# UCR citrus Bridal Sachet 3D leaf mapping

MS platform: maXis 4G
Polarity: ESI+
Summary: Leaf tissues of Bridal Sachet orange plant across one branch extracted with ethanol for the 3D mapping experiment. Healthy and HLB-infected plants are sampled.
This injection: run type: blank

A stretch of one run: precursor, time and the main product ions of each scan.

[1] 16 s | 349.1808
349.182, 1000 / 347.176, 43 / 347.116, 55 / 323.902, 27 / 307.121, 35 / 302.882, 28 / 275.108, 25 / 252.953, 38 / 211.098, 24 / 203.005, 27 / 90.980, 41.

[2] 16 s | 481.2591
481.261, 1000 / 455.476, 32 / 435.094, 36 / 404.920, 41 / 392.212, 59 / 391.930, 47 / 380.893, 38 / 338.896, 29 / 338.854, 50 / 336.211, 39 / 302.854, 47 / 299.067, 45 / 270.954, 39 / 261.121, 39 / 250.060, 55 / 226.957, 32 / 216.920, 55 / 162.045, 34.

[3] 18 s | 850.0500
809.962, 47 / 809.000, 138 / 808.964, 125 / 807.998, 1000 / 720.775, 47 / 633.808, 51 / 575.865, 91 / 569.789, 51 / 563.978, 70 / 562.739, 49 / 548.749, 47 / 317.932, 51 / 268.924, 66 / 254.978, 108 / 245.937, 76 / 212.919, 85 / 210.912, 55 / 197.982, 45.

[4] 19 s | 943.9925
943.992, 1000 / 811.271, 60 / 795.724, 62 / 787.615, 51 / 778.996, 48 / 753.875, 54 / 747.081, 77 / 726.870, 48 / 698.825, 51 / 697.308, 65 / 587.903, 45 / 528.744, 77 / 508.951, 42 / 434.945, 42 / 430.855, 48 / 377.207, 62 / 360.776, 65 / 235.084, 68.

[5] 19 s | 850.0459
850.052, 167 / 809.004, 177 / 807.997, 1000 / 752.664, 64 / 747.190, 67 / 702.104, 74 / 583.973, 123 / 566.744, 64 / 491.979, 59 / 299.937, 59 / 259.947, 69 / 248.912, 138 / 246.917, 82 / 245.964, 82 / 245.926, 72 / 226.969, 59 / 217.909, 85 / 163.009, 85.

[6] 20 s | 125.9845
120.976, 145 / 116.003, 86 / 102.968, 281 / 84.959, 1000.

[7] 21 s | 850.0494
821.508, 82 / 809.001, 296 / 808.101, 95 / 808.002, 1000 / 677.001, 129 / 675.992, 75 / 655.979, 88 / 632.683, 88 / 543.975, 75 / 535.019, 78 / 368.980, 82 / 318.922, 95 / 266.918, 122 / 254.969, 133 / 245.943, 194 / 244.925, 99 / 243.938, 129 / 152.998, 85.

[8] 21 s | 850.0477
850.045, 222 / 808.994, 201 / 807.998, 1000 / 734.254, 59 / 710.770, 53 / 675.992, 50 / 656.951, 80 / 542.803, 65 / 523.963, 50 / 500.720, 71 / 452.851, 65 / 436.942, 74 / 339.943, 86 / 246.917, 95 / 245.934, 222 / 244.911, 47 / 227.948, 89 / 183.952, 74.

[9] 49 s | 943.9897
943.998, 1000 / 926.488, 87 / 919.532, 78 / 812.984, 83 / 798.977, 53 / 793.633, 68 / 758.174, 112 / 740.711, 73 / 730.782, 87 / 670.707, 73 / 668.635, 58 / 580.810, 117 / 522.892, 63 / 434.781, 87 / 129.053, 141.

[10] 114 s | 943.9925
943.991, 1000 / 881.707, 93 / 871.828, 84 / 857.186, 93 / 830.585, 79 / 806.771, 93 / 804.690, 112 / 792.768, 116 / 790.250, 74 / 772.644, 126 / 754.781, 74 / 739.094, 102 / 733.640, 98 / 697.763, 84 / 620.749, 74 / 500.953, 158 / 476.826, 74 / 415.666, 88.

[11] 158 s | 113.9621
113.963, 1000 / 108.958, 435 / 100.941, 341 / 90.946, 882.

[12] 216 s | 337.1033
337.103, 1000 / 276.156, 161 / 263.008, 110 / 262.056, 161 / 215.020, 87 / 200.908, 183 / 184.947, 96 / 167.022, 55 / 151.010, 170.

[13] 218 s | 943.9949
944.001, 1000 / 922.488, 95 / 869.124, 159 / 835.069, 91 / 830.190, 83 / 824.083, 131 / 784.699, 95 / 776.864, 111 / 764.972, 139 / 651.710, 83 / 538.800, 107 / 478.808, 83 / 436.879, 83 / 329.114, 79 / 303.922, 139 / 297.884, 99 / 194.082, 91 / 167.114, 79.

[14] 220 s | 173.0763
173.075, 1000 / 171.050, 173 / 162.002, 82 / 144.955, 146.

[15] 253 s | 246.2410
246.239, 1000 / 222.930, 67 / 198.991, 69 / 193.038, 75 / 169.019, 128 / 161.036, 58 / 83.084, 58.

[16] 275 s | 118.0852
118.086, 1000 / 118.066, 159.

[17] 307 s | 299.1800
299.182, 1000 / 297.255, 75 / 263.002, 56 / 254.920, 101 / 252.977, 119 / 229.001, 112 / 179.036, 112.

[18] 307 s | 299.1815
299.183, 1000 / 283.173, 126 / 254.955, 65 / 225.011, 88 / 188.075, 135 / 165.024, 51 / 164.935, 144 / 158.926, 121 / 158.060, 79.

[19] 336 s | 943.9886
944.001, 1000 / 940.972, 88 / 924.672, 137 / 917.669, 107 / 825.206, 200 / 819.140, 112 / 813.658, 107 / 727.413, 132 / 720.669, 98 / 672.786, 93 / 619.725, 83 / 572.910, 98 / 560.720, 112 / 551.857, 88 / 526.208, 102 / 337.079, 176 / 316.957, 88 / 196.020, 122.

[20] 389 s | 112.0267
112.028, 1000 / 109.021, 114 / 100.020, 81 / 99.018, 390 / 93.018, 695 / 87.001, 157 / 84.017, 138.

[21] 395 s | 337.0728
337.074, 1000 / 332.909, 60 / 323.230, 33 / 299.056, 82 / 294.985, 79 / 289.089, 45 / 281.970, 69 / 263.015, 106 / 220.953, 63 / 184.989, 36 / 167.015, 48 / 151.002, 91.

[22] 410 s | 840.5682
840.572, 1000 / 824.597, 60 / 824.540, 86 / 823.574, 65 / 823.541, 63 / 727.364, 60 / 723.529, 58 / 704.872, 77 / 619.012, 60 / 604.063, 72 / 354.240, 56 / 328.850, 56 / 279.155, 63 / 221.133, 146 / 177.131, 95 / 177.111, 67 / 147.072, 63 / 133.089, 155.

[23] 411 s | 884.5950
884.594, 1000 / 868.575, 250 / 868.281, 109 / 845.180, 113 / 798.952, 97 / 766.881, 97 / 728.973, 149 / 682.760, 105 / 666.112, 97 / 448.793, 89 / 265.160, 97 / 233.184, 93 / 177.112, 294 / 175.112, 89 / 163.109, 109 / 133.080, 218 / 113.062, 121 / 89.056, 274.

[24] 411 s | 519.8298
511.817, 296 / 509.338, 402 / 481.267, 235 / 370.230, 268 / 337.223, 296 / 326.198, 246 / 304.202, 268 / 259.209, 436 / 232.127, 352 / 221.137, 363 / 219.118, 324 / 199.132, 262 / 189.100, 279 / 177.108, 760 / 166.087, 302 / 147.075, 268 / 133.085, 1000 / 89.060, 743.

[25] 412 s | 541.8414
539.368, 442 / 533.312, 519 / 530.863, 397 / 525.288, 365 / 507.509, 295 / 359.245, 321 / 327.196, 282 / 320.681, 308 / 298.168, 327 / 276.153, 551 / 259.212, 308 / 232.128, 385 / 221.138, 314 / 210.116, 449 / 166.084, 365 / 134.094, 314 / 133.086, 1000 / 89.059, 994.

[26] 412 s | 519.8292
511.317, 903 / 509.349, 295 / 508.845, 348 / 500.326, 256 / 498.488, 449 / 349.184, 333 / 298.165, 386 / 276.154, 295 / 259.207, 377 / 254.141, 763 / 232.127, 493 / 221.135, 836 / 210.121, 353 / 199.123, 362 / 177.113, 1000 / 133.086, 990 / 124.081, 261 / 89.061, 333.

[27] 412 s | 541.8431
539.340, 267 / 538.346, 194 / 533.331, 461 / 507.497, 382 / 370.242, 246 / 349.186, 251 / 345.229, 194 / 321.934, 194 / 304.187, 251 / 276.162, 194 / 254.140, 665 / 232.130, 345 / 221.135, 225 / 210.233, 241 / 188.107, 262 / 177.108, 597 / 133.085, 628 / 89.059, 1000.

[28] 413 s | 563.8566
561.871, 245 / 555.349, 399 / 553.853, 292 / 552.865, 245 / 327.203, 234 / 298.170, 330 / 287.179, 458 / 283.150, 234 / 279.150, 287 / 254.138, 410 / 232.132, 245 / 230.164, 223 / 210.111, 239 / 199.122, 314 / 177.108, 702 / 133.084, 1000 / 131.066, 218 / 89.057, 883.

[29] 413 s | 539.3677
537.339, 1000 / 533.341, 215 / 531.353, 347 / 530.834, 106 / 525.316, 185 / 437.249, 158 / 375.195, 132 / 337.741, 109 / 274.176, 238 / 232.129, 287 / 215.084, 102 / 210.115, 106 / 201.935, 121 / 188.102, 128 / 175.141, 166 / 175.090, 121 / 144.076, 208 / 133.084, 392.

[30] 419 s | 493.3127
493.315, 1000 / 491.750, 124 / 478.313, 124 / 465.392, 96 / 422.983, 50 / 400.872, 73 / 396.959, 55 / 392.868, 69 / 366.941, 78 / 356.902, 87 / 336.923, 69 / 325.171, 73 / 322.979, 69 / 316.220, 119 / 249.956, 101 / 196.988, 179 / 183.134, 92 / 90.976, 92.

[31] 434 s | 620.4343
620.442, 1000 / 618.857, 158 / 603.444, 342 / 603.398, 163 / 590.482, 124 / 586.325, 124 / 524.031, 153 / 367.221, 129 / 332.971, 119 / 279.162, 144 / 277.217, 490 / 233.187, 233 / 221.136, 119 / 209.115, 158 / 175.091, 262 / 148.977, 119 / 131.068, 124 / 89.059, 188.

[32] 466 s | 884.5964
884.595, 1000 / 868.579, 140 / 867.611, 93 / 752.241, 97 / 749.411, 101 / 722.573, 89 / 692.969, 89 / 627.484, 93 / 466.879, 105 / 308.978, 97 / 277.217, 101 / 243.114, 97 / 177.114, 117 / 133.079, 237 / 115.036, 97 / 103.051, 97 / 91.054, 89 / 89.060, 183.

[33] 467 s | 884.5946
884.603, 1000 / 833.465, 73 / 817.387, 65 / 748.247, 70 / 522.754, 67 / 409.282, 73 / 354.882, 107 / 347.253, 70 / 346.887, 62 / 277.206, 84 / 265.201, 73 / 233.194, 202 / 175.095, 121 / 174.045, 70 / 161.133, 62 / 150.067, 73 / 145.089, 65 / 133.085, 323.

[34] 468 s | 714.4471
714.446, 1000 / 712.491, 33 / 711.484, 48 / 710.491, 50 / 693.453, 17 / 642.351, 24 / 641.348, 24 / 602.316, 17 / 544.471, 20 / 479.226, 20 / 430.860, 18 / 375.188, 18 / 348.174, 17 / 287.145, 19 / 278.227, 27 / 246.109, 18 / 171.063, 31 / 147.077, 17.

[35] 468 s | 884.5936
884.592, 1000 / 877.650, 64 / 868.556, 75 / 867.565, 134 / 841.443, 67 / 696.255, 78 / 535.136, 67 / 495.693, 75 / 390.054, 70 / 277.217, 304 / 256.172, 67 / 239.006, 61 / 233.190, 270 / 175.040, 81 / 165.089, 81 / 133.092, 81 / 119.048, 64 / 93.069, 75.

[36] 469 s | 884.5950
884.595, 1000 / 869.585, 71 / 868.556, 79 / 867.580, 106 / 749.323, 79 / 563.102, 74 / 508.404, 74 / 372.137, 71 / 321.249, 77 / 277.212, 177 / 233.191, 282 / 177.106, 187 / 163.108, 92 / 159.102, 71 / 148.084, 69 / 133.082, 208 / 121.061, 74 / 107.072, 74.

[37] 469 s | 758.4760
758.476, 1000 / 755.516, 31 / 754.523, 80 / 685.383, 36 / 608.394, 21 / 605.014, 22 / 562.886, 22 / 507.266, 67 / 331.167, 29 / 315.184, 23 / 306.972, 22 / 304.009, 25 / 287.145, 36 / 278.219, 21 / 277.211, 22 / 199.097, 28 / 191.103, 24 / 171.060, 22.

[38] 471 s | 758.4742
758.472, 1000 / 755.537, 45 / 754.524, 52 / 523.259, 33 / 493.804, 22 / 479.257, 24 / 387.017, 26 / 378.868, 22 / 287.147, 27 / 243.128, 34 / 232.093, 47 / 216.098, 31 / 199.088, 41 / 185.043, 23 / 173.033, 22 / 142.052, 23 / 140.076, 23 / 133.082, 43.

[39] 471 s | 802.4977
802.499, 1000 / 800.968, 38 / 799.551, 49 / 798.597, 60 / 798.548, 104 / 781.531, 47 / 730.393, 54 / 729.403, 43 / 567.300, 48 / 552.308, 43 / 551.299, 50 / 523.278, 43 / 304.236, 43 / 303.156, 56 / 201.101, 35 / 199.093, 47 / 89.068, 56 / 88.045, 37.

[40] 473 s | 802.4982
802.502, 1000 / 799.548, 53 / 798.542, 111 / 781.525, 50 / 536.734, 27 / 523.266, 36 / 463.245, 60 / 435.217, 45 / 326.883, 29 / 272.150, 25 / 271.152, 30 / 246.109, 70 / 226.948, 25 / 201.118, 28 / 187.067, 46 / 177.104, 43 / 171.055, 25 / 88.045, 36.

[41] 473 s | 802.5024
802.500, 1000 / 799.553, 44 / 799.439, 55 / 798.552, 148 / 706.752, 39 / 647.399, 40 / 646.768, 32 / 598.760, 48 / 567.295, 38 / 498.551, 39 / 463.257, 36 / 435.219, 32 / 420.235, 36 / 243.119, 53 / 218.077, 44 / 147.079, 44 / 140.064, 32 / 133.081, 31.

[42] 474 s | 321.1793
321.182, 1000 / 309.077, 113 / 286.801, 100 / 263.145, 161 / 247.988, 87 / 238.043, 113 / 233.090, 126 / 232.057, 143 / 218.084, 70 / 207.030, 122 / 198.025, 96 / 183.024, 78 / 171.033, 91 / 163.108, 83 / 162.048, 91 / 155.973, 87 / 91.051, 83.

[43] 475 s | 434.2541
434.257, 1000 / 431.736, 108 / 431.237, 147 / 415.264, 231 / 398.308, 92 / 367.206, 88 / 288.916, 108 / 272.958, 120 / 269.961, 88 / 260.163, 84 / 212.912, 92 / 204.102, 108 / 183.065, 100 / 168.108, 219 / 166.093, 108 / 165.087, 135 / 139.062, 127 / 89.060, 363.

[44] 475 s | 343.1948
343.193, 1000 / 341.167, 54 / 319.084, 75 / 286.941, 81 / 285.130, 93 / 250.763, 48 / 227.102, 90 / 222.948, 63 / 216.059, 60 / 209.051, 84 / 207.047, 60 / 191.104, 66 / 187.106, 75 / 159.063, 110 / 147.048, 60 / 135.996, 96 / 130.998, 72 / 89.058, 57.

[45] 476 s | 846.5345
846.529, 1000 / 843.566, 60 / 842.619, 95 / 842.576, 138 / 807.996, 100 / 622.789, 60 / 621.792, 58 / 569.637, 70 / 420.819, 55 / 407.091, 83 / 260.113, 55 / 255.069, 58 / 234.190, 65 / 214.108, 65 / 181.987, 70 / 171.062, 60 / 134.091, 55 / 133.087, 68.

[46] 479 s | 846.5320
846.526, 1000 / 843.569, 103 / 842.569, 339 / 808.010, 236 / 788.368, 75 / 774.434, 181 / 663.751, 66 / 639.341, 78 / 635.990, 69 / 588.761, 63 / 539.885, 66 / 419.209, 89 / 384.865, 69 / 375.195, 98 / 237.969, 63 / 148.086, 60 / 134.077, 80 / 89.058, 69.

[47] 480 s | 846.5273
846.529, 1000 / 844.594, 65 / 843.567, 53 / 842.586, 155 / 807.991, 111 / 744.718, 53 / 669.039, 59 / 614.871, 59 / 561.958, 55 / 551.307, 88 / 524.262, 57 / 479.229, 99 / 452.266, 76 / 279.251, 59 / 277.227, 55 / 234.194, 63 / 227.120, 74 / 87.040, 55.

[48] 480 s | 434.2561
434.255, 1000 / 432.752, 118 / 432.256, 110 / 431.835, 122 / 431.757, 110 / 431.717, 147 / 415.268, 127 / 385.899, 102 / 372.948, 106 / 326.200, 114 / 315.183, 114 / 313.968, 90 / 290.909, 90 / 265.158, 90 / 244.956, 127 / 227.973, 122 / 133.083, 167 / 125.085, 122.

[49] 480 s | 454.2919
451.289, 1000 / 445.282, 465 / 375.183, 349 / 369.062, 326 / 350.199, 302 / 348.228, 465 / 334.960, 302 / 331.910, 337 / 326.705, 698 / 304.193, 395 / 271.151, 314 / 233.187, 465 / 225.124, 302 / 210.111, 384 / 177.111, 302 / 171.063, 302 / 166.093, 337 / 121.070, 326.

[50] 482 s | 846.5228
846.525, 1000 / 843.585, 77 / 842.595, 101 / 842.527, 46 / 816.519, 51 / 808.004, 104 / 790.822, 46 / 788.450, 62 / 690.385, 48 / 675.984, 59 / 611.348, 55 / 472.965, 73 / 419.229, 51 / 276.117, 44 / 245.935, 51 / 243.117, 44 / 149.099, 64 / 147.082, 48.

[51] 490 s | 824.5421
824.538, 1000 / 820.460, 106 / 763.505, 93 / 745.529, 110 / 704.138, 86 / 616.422, 96 / 507.237, 96 / 303.222, 86 / 278.216, 100 / 277.219, 146 / 233.187, 385 / 209.115, 136 / 162.101, 93 / 147.079, 249 / 131.065, 96 / 123.066, 106 / 90.064, 179 / 89.059, 186.

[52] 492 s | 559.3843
559.389, 1000 / 447.255, 283 / 437.418, 133 / 321.239, 468 / 321.177, 124 / 310.113, 129 / 277.221, 339 / 265.167, 271 / 239.150, 167 / 234.193, 176 / 217.177, 133 / 209.115, 197 / 177.111, 725 / 161.107, 133 / 133.086, 644 / 131.070, 167 / 113.003, 124 / 89.061, 150.

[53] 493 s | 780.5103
780.521, 1000 / 777.464, 122 / 713.450, 189 / 693.981, 134 / 660.382, 139 / 559.390, 134 / 367.945, 160 / 277.217, 382 / 234.197, 160 / 191.104, 147 / 177.109, 298 / 175.093, 151 / 163.102, 126 / 151.095, 126 / 150.064, 134 / 133.083, 374 / 121.061, 113 / 89.062, 160.

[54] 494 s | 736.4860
736.487, 1000 / 647.457, 91 / 607.244, 69 / 540.177, 69 / 394.803, 75 / 371.227, 66 / 322.193, 77 / 321.236, 71 / 277.210, 356 / 275.232, 84 / 233.191, 389 / 167.103, 126 / 165.093, 146 / 150.068, 64 / 147.079, 100 / 134.092, 86 / 133.084, 128 / 93.071, 80.

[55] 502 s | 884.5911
884.593, 1000 / 868.561, 128 / 867.543, 109 / 801.527, 70 / 751.856, 68 / 701.144, 61 / 426.919, 53 / 420.770, 73 / 279.151, 53 / 277.221, 155 / 259.181, 58 / 258.162, 63 / 233.177, 65 / 164.916, 63 / 149.096, 213 / 133.081, 102 / 89.043, 61 / 87.040, 56.

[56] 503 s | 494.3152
494.317, 1000 / 492.314, 46 / 486.820, 28 / 477.123, 37 / 474.337, 30 / 451.128, 26 / 433.251, 65 / 382.188, 34 / 381.179, 34 / 373.910, 39 / 362.212, 34 / 295.694, 28 / 288.921, 33 / 243.129, 39 / 177.129, 31 / 171.064, 32 / 133.082, 33 / 127.021, 34.

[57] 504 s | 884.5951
884.596, 1000 / 868.572, 94 / 868.482, 79 / 867.573, 112 / 755.455, 82 / 740.060, 79 / 739.477, 79 / 691.429, 82 / 602.161, 73 / 463.253, 94 / 449.016, 69 / 327.207, 69 / 277.148, 85 / 231.170, 73 / 229.113, 82 / 141.050, 76 / 134.085, 88 / 89.059, 73.

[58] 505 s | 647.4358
647.443, 1000 / 644.342, 169 / 535.310, 191 / 374.968, 143 / 341.201, 114 / 322.237, 243 / 321.235, 320 / 309.142, 125 / 277.211, 408 / 233.186, 526 / 221.132, 110 / 211.132, 151 / 165.091, 136 / 150.062, 129 / 147.078, 169 / 133.088, 522 / 131.068, 143 / 89.058, 206.

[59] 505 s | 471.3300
427.306, 445 / 411.227, 234 / 409.497, 234 / 360.210, 344 / 359.206, 1000 / 315.178, 867 / 283.188, 234 / 250.060, 289 / 232.131, 289 / 230.157, 281 / 177.104, 445 / 165.093, 383 / 147.078, 375 / 133.085, 406 / 121.064, 570 / 102.065, 266 / 90.064, 227 / 89.056, 273.

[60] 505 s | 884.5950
884.600, 1000 / 867.570, 83 / 826.957, 64 / 812.685, 64 / 790.670, 74 / 787.250, 64 / 747.139, 83 / 482.910, 74 / 393.769, 64 / 277.213, 114 / 271.147, 83 / 265.151, 101 / 233.184, 209 / 150.072, 132 / 134.087, 74 / 133.087, 83 / 91.056, 68 / 89.063, 68.

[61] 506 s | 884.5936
884.593, 1000 / 868.573, 93 / 867.020, 63 / 624.750, 55 / 565.316, 60 / 541.338, 76 / 534.255, 73 / 467.343, 63 / 443.943, 58 / 279.047, 73 / 278.079, 55 / 277.214, 76 / 234.189, 60 / 233.189, 191 / 223.160, 71 / 149.096, 83 / 133.085, 134 / 89.059, 179.

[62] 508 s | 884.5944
884.596, 1000 / 869.597, 55 / 867.570, 120 / 849.491, 46 / 777.191, 88 / 701.031, 44 / 599.935, 44 / 520.344, 50 / 356.922, 44 / 279.213, 46 / 277.217, 149 / 239.165, 50 / 234.190, 67 / 190.940, 46 / 189.167, 48 / 178.897, 59 / 133.099, 57 / 121.064, 109.

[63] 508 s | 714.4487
714.447, 1000 / 711.501, 60 / 710.539, 32 / 710.497, 64 / 666.949, 38 / 641.396, 67 / 641.360, 33 / 635.757, 30 / 625.968, 29 / 479.244, 39 / 464.248, 33 / 463.258, 58 / 375.194, 37 / 271.146, 70 / 232.086, 42 / 229.103, 48 / 208.928, 30 / 155.047, 34.

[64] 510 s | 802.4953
802.501, 1000 / 800.549, 61 / 799.555, 95 / 798.578, 98 / 798.538, 171 / 781.526, 51 / 730.409, 61 / 698.417, 52 / 551.304, 77 / 523.276, 77 / 375.200, 52 / 334.988, 59 / 287.139, 82 / 271.135, 48 / 214.113, 59 / 188.062, 44 / 140.070, 46 / 128.045, 51.

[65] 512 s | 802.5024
802.497, 1000 / 798.551, 96 / 781.534, 52 / 767.377, 46 / 729.397, 98 / 611.683, 49 / 551.295, 52 / 347.163, 51 / 343.201, 49 / 331.163, 67 / 322.238, 51 / 315.172, 70 / 232.086, 46 / 215.101, 46 / 155.066, 55 / 137.097, 46 / 134.107, 42 / 133.090, 59.

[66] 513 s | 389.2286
389.229, 1000 / 387.725, 152 / 387.218, 159 / 371.225, 65 / 352.904, 58 / 344.015, 69 / 328.991, 54 / 320.938, 42 / 318.947, 33 / 300.967, 40 / 283.179, 35 / 267.952, 31 / 233.071, 38 / 184.014, 40 / 168.104, 38 / 160.044, 40 / 89.054, 42 / 83.008, 29.

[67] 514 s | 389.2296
389.231, 1000 / 387.724, 96 / 387.221, 899 / 373.310, 55 / 372.226, 64 / 371.237, 78 / 369.165, 60 / 362.048, 50 / 336.033, 50 / 297.978, 48 / 297.018, 46 / 246.927, 62 / 177.109, 55 / 161.097, 48 / 161.057, 64 / 160.055, 78 / 151.009, 73 / 133.084, 48.

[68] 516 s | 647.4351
647.441, 931 / 535.322, 510 / 523.818, 363 / 487.832, 274 / 353.234, 304 / 343.943, 265 / 321.238, 618 / 303.242, 353 / 277.216, 510 / 255.152, 314 / 253.135, 284 / 234.200, 274 / 233.187, 804 / 209.107, 284 / 177.112, 588 / 165.084, 284 / 133.084, 912 / 89.060, 1000.

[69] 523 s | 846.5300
846.535, 1000 / 843.584, 272 / 842.561, 183 / 809.004, 104 / 808.004, 392 / 804.687, 112 / 595.341, 190 / 451.959, 179 / 435.209, 134 / 392.190, 90 / 321.921, 101 / 287.155, 119 / 265.253, 108 / 260.174, 134 / 233.089, 97 / 228.142, 119 / 140.069, 116 / 134.089, 86.

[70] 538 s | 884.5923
884.589, 1000 / 867.581, 247 / 845.976, 91 / 802.513, 88 / 800.223, 74 / 683.394, 95 / 660.495, 91 / 590.964, 81 / 588.844, 95 / 474.755, 81 / 455.151, 91 / 431.284, 81 / 353.219, 98 / 277.206, 166 / 233.184, 108 / 193.120, 81 / 163.112, 71 / 133.082, 220.

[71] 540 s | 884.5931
884.599, 1000 / 868.568, 133 / 867.586, 176 / 727.315, 84 / 602.768, 75 / 449.406, 75 / 277.213, 144 / 275.234, 84 / 234.196, 84 / 233.188, 118 / 215.065, 78 / 165.088, 72 / 158.054, 78 / 154.018, 84 / 149.094, 104 / 147.079, 78 / 133.085, 112 / 131.074, 81.

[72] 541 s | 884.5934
884.590, 1000 / 868.437, 100 / 867.571, 200 / 606.832, 130 / 509.285, 104 / 499.825, 165 / 429.109, 122 / 375.201, 113 / 321.233, 109 / 278.222, 96 / 259.221, 130 / 247.007, 96 / 233.193, 217 / 231.174, 96 / 165.088, 109 / 133.102, 100 / 121.065, 130 / 87.033, 104.

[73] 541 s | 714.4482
714.450, 1000 / 711.526, 40 / 710.512, 37 / 581.392, 30 / 463.247, 63 / 453.936, 47 / 435.211, 33 / 390.938, 32 / 287.145, 43 / 245.096, 43 / 243.117, 41 / 215.088, 32 / 200.095, 31 / 174.070, 32 / 171.068, 36 / 165.091, 31 / 155.066, 31 / 122.062, 29.

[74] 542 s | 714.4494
714.448, 1000 / 712.270, 31 / 711.505, 69 / 710.477, 31 / 641.344, 32 / 464.278, 27 / 435.221, 27 / 359.204, 34 / 347.169, 36 / 303.138, 34 / 302.859, 27 / 272.152, 45 / 262.104, 38 / 220.069, 28 / 199.101, 27 / 188.067, 47 / 183.099, 49 / 127.022, 30.
